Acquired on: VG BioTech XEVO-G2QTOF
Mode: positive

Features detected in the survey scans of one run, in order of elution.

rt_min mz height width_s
7.00 128.953 3.7e2 0
7.00 228.195 7.8e2 3
7.00 182.985 4.0e2 5
7.00 130.968 4.5e2 1
7.02 110.020 7.8e2 0
7.02 534.323 7.6e2 2
7.02 380.320 7.4e2 2
7.02 534.313 7.1e2 1
7.02 516.315 6.9e2 1
7.02 339.216 6.2e2 4
7.03 128.950 4.2e2 2
7.03 154.989 3.5e2 1
7.03 516.308 9.5e2 4
7.03 163.110 3.8e2 1
7.04 154.992 4.7e2 0
7.04 228.194 3.9e2 1
7.05 437.254 3.3e2 1
7.05 163.113 7.2e2 1
7.06 182.125 4.5e2 2
7.06 163.109 3.9e2 0
7.06 199.133 7.6e2 2
7.06 367.245 4.8e2 2
7.06 163.113 7.0e2 2
7.06 130.968 3.5e2 1
7.07 349.238 9.2e2 5
7.07 534.313 4.2e2 2
7.07 110.023 3.5e2 1
7.07 516.304 4.6e2 1
7.07 111.044 3.6e2 3
7.07 325.239 3.4e2 1
7.07 234.098 5.2e2 2
7.07 111.046 3.5e2 1
7.08 275.207 3.3e2 0
7.08 128.952 3.3e2 3
7.08 293.211 4.9e2 4
7.08 367.255 3.3e2 1
7.08 349.249 3.3e2 1
7.08 110.020 5.3e2 4
7.10 158.154 5.2e2 2
7.10 169.977 5.3e2 1
7.10 292.203 3.4e2 1
7.11 186.959 5.2e2 1
7.11 139.987 4.4e2 4
7.12 181.121 4.3e2 1
7.13 186.954 6.1e2 2
7.13 324.214 5.5e2 1
7.13 182.984 4.0e2 1
7.13 333.246 3.4e2 1
7.15 154.991 4.8e2 2
7.16 532.308 4.8e2 1
7.16 275.201 4.7e2 1
7.17 112.017 5.4e2 1
7.17 112.020 3.9e2 1
7.17 186.957 6.4e2 3
7.18 223.065 7.8e2 3
7.18 532.303 5.2e2 3
7.18 275.203 3.4e2 2
7.20 182.986 3.5e2 5
7.20 550.315 3.3e2 1
7.20 130.967 4.8e2 2
7.21 154.985 3.3e2 1
7.22 225.196 7.6e2 3
7.23 403.243 3.3e2 1
7.24 128.952 3.9e2 1
7.24 139.991 3.4e2 1
7.24 421.261 4.4e2 3
7.25 139.987 4.7e2 3
7.26 469.278 3.3e2 2
7.26 325.238 5.6e2 3
7.27 169.977 5.5e2 7
7.27 182.984 3.8e2 3
7.27 110.020 5.8e2 3
7.30 242.286 7.3e2 3
7.31 242.284 6.6e2 2
7.31 128.952 3.8e2 1
7.33 182.988 4.5e2 1
7.36 476.274 3.4e2 1
7.37 139.989 4.3e2 1
7.37 476.283 4.2e2 1
7.39 110.020 4.9e2 3
7.39 534.320 3.6e2 0
7.39 518.329 8.3e2 1
7.39 277.180 6.8e2 3
7.39 139.989 5.6e2 1
7.40 536.335 4.3e2 2
7.40 476.273 3.9e2 1
7.41 518.339 3.7e2 1
7.41 275.201 3.9e2 0
7.42 277.182 5.7e2 1
7.42 291.193 3.7e2 3
7.42 518.329 7.5e2 1
7.43 110.018 4.1e2 1
7.43 112.017 5.9e2 1
7.44 158.965 7.3e2 1
7.44 169.976 4.9e2 2
7.44 518.323 3.7e2 1
7.45 351.255 3.4e2 1
7.47 186.956 5.8e2 2
7.47 130.967 4.3e2 2
7.48 273.185 5.7e2 1
